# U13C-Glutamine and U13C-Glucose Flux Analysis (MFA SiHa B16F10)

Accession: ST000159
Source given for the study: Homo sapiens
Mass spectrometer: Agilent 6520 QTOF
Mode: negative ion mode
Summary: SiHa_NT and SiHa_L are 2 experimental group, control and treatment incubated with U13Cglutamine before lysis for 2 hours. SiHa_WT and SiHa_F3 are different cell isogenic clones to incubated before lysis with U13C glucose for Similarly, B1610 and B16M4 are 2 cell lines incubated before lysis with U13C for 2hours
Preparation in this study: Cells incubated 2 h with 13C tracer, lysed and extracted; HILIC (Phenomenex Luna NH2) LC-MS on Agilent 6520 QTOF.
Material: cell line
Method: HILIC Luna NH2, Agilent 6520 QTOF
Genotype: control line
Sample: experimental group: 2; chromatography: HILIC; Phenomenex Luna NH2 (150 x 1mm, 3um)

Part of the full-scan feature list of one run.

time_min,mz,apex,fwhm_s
17.24,234.919,9.5e3,27
17.24,334.874,4.0e3,25
17.27,457.159,2.4e4,15
17.39,210.919,3.8e3,14
17.44,116.930,4.0e3,18
17.45,194.909,2.0e4,15
17.45,194.937,1.3e4,23
17.45,272.884,8.4e3,19
17.49,176.922,4.2e3,9
17.55,303.085,4.7e3,20
17.70,176.929,4.0e3,9
17.75,138.943,4.5e3,132
17.75,204.915,4.4e3,106
17.79,258.925,5.2e3,10
17.82,254.960,4.0e3,81
17.92,685.202,7.1e3,23
18.00,452.097,5.3e3,18
18.07,254.905,3.8e3,211
18.32,191.021,8.5e4,20
18.32,294.995,3.9e3,20
18.34,193.028,4.0e4,19
18.34,195.034,1.9e4,20
18.34,196.038,1.5e4,19
18.35,194.031,2.3e4,19
18.35,197.040,5.0e3,19
18.39,111.010,6.8e3,18
18.42,254.962,4.0e3,14
18.74,440.133,4.4e4,20
18.97,254.908,3.8e3,16
19.09,138.938,4.0e3,443
19.10,431.039,4.6e3,19
19.14,426.023,4.9e3,22
19.19,210.916,9.1e3,324
19.44,320.064,2.9e4,19
19.44,302.053,1.8e4,19
19.44,324.077,4.2e3,20
19.45,358.019,4.6e3,20
19.47,342.045,5.8e3,19
19.49,322.070,6.1e3,19
19.49,240.052,4.5e3,13
19.89,270.883,8.2e3,80
19.94,192.905,6.4e3,291
20.32,132.938,5.5e3,286
20.34,214.914,4.3e3,134
20.54,456.833,4.2e3,44
20.67,286.913,4.6e3,136
21.22,487.980,4.7e3,22
21.32,306.077,6.7e3,236
21.35,426.023,5.8e3,22
21.37,431.038,5.2e3,22
21.37,527.968,3.9e3,23
21.37,548.959,3.8e3,21
21.39,511.005,9.7e3,21
21.40,543.943,4.3e3,21
21.44,505.988,1.2e4,20
21.89,413.858,4.2e3,65
22.45,439.876,6.5e3,296
22.54,353.858,4.6e3,140
22.57,413.860,4.3e3,34
22.77,314.878,3.9e3,44
22.97,517.852,7.5e3,331
22.97,519.849,6.8e3,328
23.09,258.922,2.0e4,405
23.12,518.849,1.7e4,326
23.12,500.839,8.6e3,324
23.12,318.889,7.4e3,348
23.14,336.899,1.1e5,355
23.14,335.903,2.7e4,354
23.14,257.925,5.3e3,367
23.15,396.866,7.1e4,355
23.15,579.816,6.8e3,321
23.15,380.906,4.9e3,246
23.17,441.873,5.0e3,278
23.20,259.922,4.2e3,86
23.24,314.879,4.5e3,138
23.27,254.907,4.5e3,382
23.27,501.839,4.0e3,289
23.29,440.873,1.4e4,331
23.35,499.843,4.4e3,302
23.42,596.815,4.1e3,141
23.44,520.848,4.9e3,322
23.45,214.914,5.2e3,235
23.52,186.974,4.2e3,497
23.54,580.814,5.3e3,321
23.57,577.819,6.7e3,323
23.59,413.858,5.4e3,27
23.59,259.924,3.9e3,9
23.72,638.783,5.5e3,311
23.75,259.922,4.1e3,194
23.85,578.816,1.4e4,327
23.99,397.866,2.1e4,355
24.00,413.854,5.0e3,28
24.22,374.851,4.0e3,34
24.29,656.792,6.2e3,308
24.30,413.874,5.2e3,52
24.72,413.826,5.5e3,52
24.84,414.874,1.8e4,354
24.87,413.851,4.8e3,12
25.13,214.917,4.5e3,14
25.15,413.853,5.2e3,6
25.22,263.008,6.4e3,8
25.38,413.826,5.8e3,38
25.48,475.842,1.9e4,339
25.48,457.832,7.2e3,342
25.50,395.869,1.7e4,354
25.65,458.831,5.6e3,344
25.68,314.879,4.5e3,40
25.82,473.846,1.3e4,339
26.05,552.818,8.9e3,275
26.05,137.937,4.4e3,369
26.13,594.776,7.1e3,252
26.23,536.807,8.5e3,322
26.28,254.909,3.8e3,11
26.32,399.864,4.2e3,354
26.35,455.835,5.2e3,331
26.35,596.809,3.9e3,12
26.37,314.878,4.6e3,53
26.38,476.841,1.6e4,339
26.40,415.874,6.0e3,354
26.43,413.825,5.8e3,6
26.50,533.812,5.9e3,334
26.52,612.785,4.6e3,260
26.53,456.832,1.9e4,343
26.55,398.864,1.6e4,353
26.60,474.843,5.5e4,344
26.60,534.809,2.5e4,325
26.60,413.873,5.2e3,33
26.63,413.827,6.0e3,28
26.65,416.873,4.6e3,354
26.68,173.959,2.6e4,512
26.68,412.825,2.0e4,287
26.68,553.818,3.8e3,282
26.70,492.801,3.8e3,179
26.72,196.907,4.7e3,208
26.75,432.834,4.7e3,208
26.77,354.857,7.0e3,260
26.77,550.769,5.3e3,158
26.78,172.959,2.4e5,500
26.78,293.892,2.3e4,261
26.78,490.802,1.1e4,165
26.78,431.835,5.0e3,206
26.80,310.903,4.4e4,264
26.80,352.859,3.3e4,229
26.80,294.890,1.9e4,274
26.80,156.947,1.3e4,510
26.83,370.869,3.7e4,224
26.83,430.835,1.5e4,195
26.85,292.892,1.1e5,267
26.85,353.858,8.6e3,206
26.87,214.915,6.0e3,182
26.88,232.925,8.9e4,372
26.88,155.948,1.7e4,486
26.88,274.882,1.6e4,360
26.88,312.987,4.3e3,148
26.90,154.948,1.5e5,498
26.90,136.938,3.9e4,487
26.90,234.923,1.2e4,346
26.95,233.925,1.4e4,360
27.12,235.183,8.4e3,19
27.15,248.974,6.0e3,41
27.17,211.081,4.0e4,19
27.17,349.026,4.2e3,19
27.18,271.102,5.7e4,18
27.18,59.016,3.2e4,19
27.18,289.059,3.2e4,20
27.22,93.037,2.0e4,19
27.27,227.203,1.3e4,20
27.30,265.149,2.5e4,21
27.33,345.117,7.4e3,21
27.38,285.100,2.8e4,20
27.40,255.234,4.9e3,22
27.57,283.266,1.1e4,22
27.65,359.118,4.7e3,24
27.73,543.101,1.1e4,27
27.73,194.935,4.4e3,22
27.75,465.170,2.9e4,24
27.77,405.157,1.3e5,24
27.77,441.133,2.2e4,23
28.18,479.175,6.5e3,31
28.23,263.006,1.5e4,241
28.28,286.913,5.7e3,223
28.30,194.937,4.0e3,14
28.57,331.268,2.9e4,50
28.57,409.245,6.6e3,49
28.63,601.234,4.4e3,42
28.65,391.289,3.1e4,48
28.72,599.232,1.9e4,37
28.77,635.209,5.0e3,37
29.00,194.932,3.7e3,9
29.60,389.310,1.9e4,68
29.60,744.555,1.5e4,91
29.65,329.288,6.9e3,71
29.65,390.312,5.9e3,65
29.70,745.557,7.0e3,86
29.97,194.931,4.0e3,18
30.58,194.935,4.2e3,10
31.22,846.629,4.4e3,145
31.33,848.614,4.6e3,136
34.87,247.044,5.4e3,270
